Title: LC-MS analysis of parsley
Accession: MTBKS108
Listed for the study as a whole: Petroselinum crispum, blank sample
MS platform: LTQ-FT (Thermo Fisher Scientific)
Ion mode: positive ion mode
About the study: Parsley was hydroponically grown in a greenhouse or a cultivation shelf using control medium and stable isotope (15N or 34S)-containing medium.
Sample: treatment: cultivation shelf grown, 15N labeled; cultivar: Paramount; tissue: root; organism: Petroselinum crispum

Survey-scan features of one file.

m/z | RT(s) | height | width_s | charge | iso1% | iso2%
537.198 | 2332 | 2.4e4 | 24 | 1 | 16 | -
681.168 | 2332 | 2.1e4 | 19 | 1 | 21 | 4
685.262 | 2335 | 4.4e4 | 21 | 1 | 23 | 3
595.168 | 2335 | 2.1e4 | 16 | 1 | 19 | -
481.167 | 2335 | 2.1e4 | 16 | - | - | -
485.193 | 2335 | 1.3e4 | 21 | 1 | 18 | -
473.152 | 2349 | 3.8e4 | 31 | 1 | 11 | -
311.129 | 2351 | 2.7e4 | 16 | 1 | 12 | -
495.147 | 2351 | 1.4e4 | 13 | - | - | -
341.139 | 2356 | 7.4e4 | 33 | 1 | 13 | 1
669.228 | 2359 | 1.4e4 | 30 | 1 | 21 | -
481.168 | 2361 | 2.5e4 | 18 | 1 | 19 | -
603.253 | 2364 | 2.9e4 | 13 | 1 | 15 | -
800.288 | 2364 | 1.3e4 | 18 | 1 | 26 | -
522.221 | 2369 | 2.6e4 | 17 | 1 | 15 | -
473.183 | 2371 | 6.7e4 | 17 | 1 | 14 | -
833.292 | 2371 | 5.3e4 | 17 | 1 | 28 | 6
547.161 | 2371 | 4.3e4 | 20 | 1 | 19 | 6
531.186 | 2371 | 3.6e4 | 20 | 1 | 16 | -
588.253 | 2371 | 1.7e4 | 22 | 1 | 14 | -
609.130 | 2371 | 1.4e4 | 17 | 1 | 19 | -
359.135 | 2374 | 8.4e4 | 17 | 1 | 10 | -
503.163 | 2374 | 6.0e4 | 15 | 1 | 13 | -
583.169 | 2374 | 4.5e4 | 17 | 1 | 17 | -
538.216 | 2374 | 4.3e4 | 17 | 1 | 12 | -
313.093 | 2374 | 2.1e4 | 17 | 1 | 8 | -
521.204 | 2374 | 2.0e4 | 17 | 1 | 19 | -
521.190 | 2374 | 1.3e4 | 17 | 1 | 21 | -
557.153 | 2374 | 1.3e4 | 15 | 1 | 17 | 30
600.196 | 2376 | 3.1e4 | 17 | 1 | 17 | -
445.136 | 2376 | 1.9e4 | 20 | 1 | 18 | -
399.203 | 2379 | 4.2e4 | 17 | 1 | 11 | -
381.192 | 2379 | 1.6e4 | 15 | 1 | 12 | -
473.152 | 2383 | 6.3e4 | 15 | 1 | 14 | -
499.240 | 2383 | 5.6e4 | 17 | 1 | 14 | -
404.120 | 2383 | 2.0e4 | 25 | 1 | 11 | -
813.212 | 2383 | 1.4e4 | 17 | 1 | 33 | -
889.391 | 2383 | 1.4e4 | 17 | 1 | 34 | 9
395.098 | 2388 | 2.7e4 | 22 | 1 | 15 | -
681.241 | 2388 | 1.8e4 | 15 | 1 | 25 | -
535.183 | 2391 | 4.7e4 | 30 | 1 | 16 | 2
504.272 | 2391 | 3.1e4 | 15 | 1 | 15 | -
459.202 | 2391 | 1.9e4 | 18 | 1 | 23 | -
522.220 | 2393 | 5.0e4 | 15 | 1 | 14 | -
505.172 | 2393 | 4.7e4 | 18 | 1 | 15 | -
458.216 | 2393 | 3.9e4 | 18 | 1 | 18 | 3
783.258 | 2393 | 2.9e4 | 15 | 1 | 22 | 5
523.183 | 2393 | 1.4e4 | 20 | 1 | 17 | -
411.114 | 2396 | 3.9e4 | 23 | 1 | 10 | -
757.221 | 2398 | 3.1e4 | 13 | 1 | 24 | -
608.220 | 2401 | 3.4e4 | 20 | 1 | 12 | -
591.194 | 2401 | 2.3e4 | 20 | 1 | 14 | -
363.165 | 2404 | 9.1e4 | 18 | 1 | 11 | -
503.193 | 2404 | 2.1e4 | 15 | 1 | 14 | -
605.267 | 2406 | 2.6e4 | 19 | 1 | 19 | -
345.101 | 2406 | 1.5e4 | 21 | 1 | 10 | -
607.204 | 2409 | 9.1e4 | 26 | 1 | 26 | 2
642.241 | 2409 | 2.9e4 | 21 | 1 | 14 | -
324.208 | 2411 | 1.7e4 | 58 | - | - | -
489.146 | 2414 | 3.1e4 | 13 | 1 | 13 | -
629.267 | 2414 | 1.7e4 | 16 | 1 | 19 | 22
603.251 | 2420 | 5.9e4 | 16 | 1 | 20 | 4
561.183 | 2420 | 1.9e4 | 18 | 1 | 17 | -
606.204 | 2422 | 4.8e4 | 21 | - | - | -
656.221 | 2425 | 2.8e4 | 23 | 1 | 15 | 3
251.092 | 2425 | 2.0e4 | 26 | 1 | 11 | -
286.129 | 2425 | 1.4e4 | 26 | 1 | 11 | -
451.065 | 2427 | 2.0e4 | 23 | 1 | 12 | -
395.098 | 2430 | 5.1e4 | 23 | 1 | 11 | -
499.240 | 2430 | 3.1e4 | 15 | 1 | 15 | -
813.176 | 2430 | 2.3e4 | 21 | 1 | 31 | 7
497.224 | 2430 | 1.3e4 | 15 | - | - | -
551.214 | 2432 | 5.6e4 | 18 | 1 | 19 | 2
717.204 | 2432 | 1.6e4 | 15 | 1 | 24 | -
602.210 | 2435 | 4.0e4 | 18 | 1 | 14 | 3
679.225 | 2435 | 1.9e4 | 15 | 1 | 18 | -
585.183 | 2435 | 1.8e4 | 15 | 1 | 19 | -
451.204 | 2435 | 1.4e4 | 13 | - | - | -
563.214 | 2438 | 2.1e4 | 15 | 1 | 20 | -
471.114 | 2440 | 7.9e4 | 23 | 1 | 15 | -
487.294 | 2440 | 2.8e4 | 16 | 1 | 13 | -
581.224 | 2440 | 1.4e4 | 13 | 1 | 24 | -
488.141 | 2443 | 3.1e4 | 23 | 1 | 17 | -
434.203 | 2443 | 2.4e4 | 16 | 1 | 17 | -
843.222 | 2443 | 1.8e4 | 16 | 1 | 28 | 6
324.208 | 2443 | 1.8e4 | 34 | - | - | -
516.172 | 2445 | 3.6e4 | 21 | 1 | 12 | -
502.287 | 2450 | 3.0e4 | 13 | 1 | 12 | -
589.193 | 2450 | 2.0e4 | 23 | 1 | 22 | -
495.151 | 2453 | 3.5e4 | 16 | 1 | 16 | -
530.188 | 2453 | 1.9e4 | 18 | 1 | 18 | -
489.211 | 2456 | 3.5e4 | 15 | 1 | 14 | 3
458.224 | 2456 | 1.5e4 | 15 | 1 | 15 | -
415.192 | 2458 | 2.2e4 | 15 | 1 | 10 | -
557.185 | 2461 | 6.3e4 | 15 | 1 | 15 | -
580.262 | 2461 | 6.3e4 | 13 | 1 | 20 | 2
573.160 | 2461 | 4.3e4 | 15 | 1 | 15 | -
441.104 | 2461 | 2.6e4 | 23 | 1 | 11 | -
605.267 | 2461 | 2.0e4 | 18 | 1 | 18 | -
467.135 | 2463 | 8.9e4 | 20 | 1 | 14 | 5
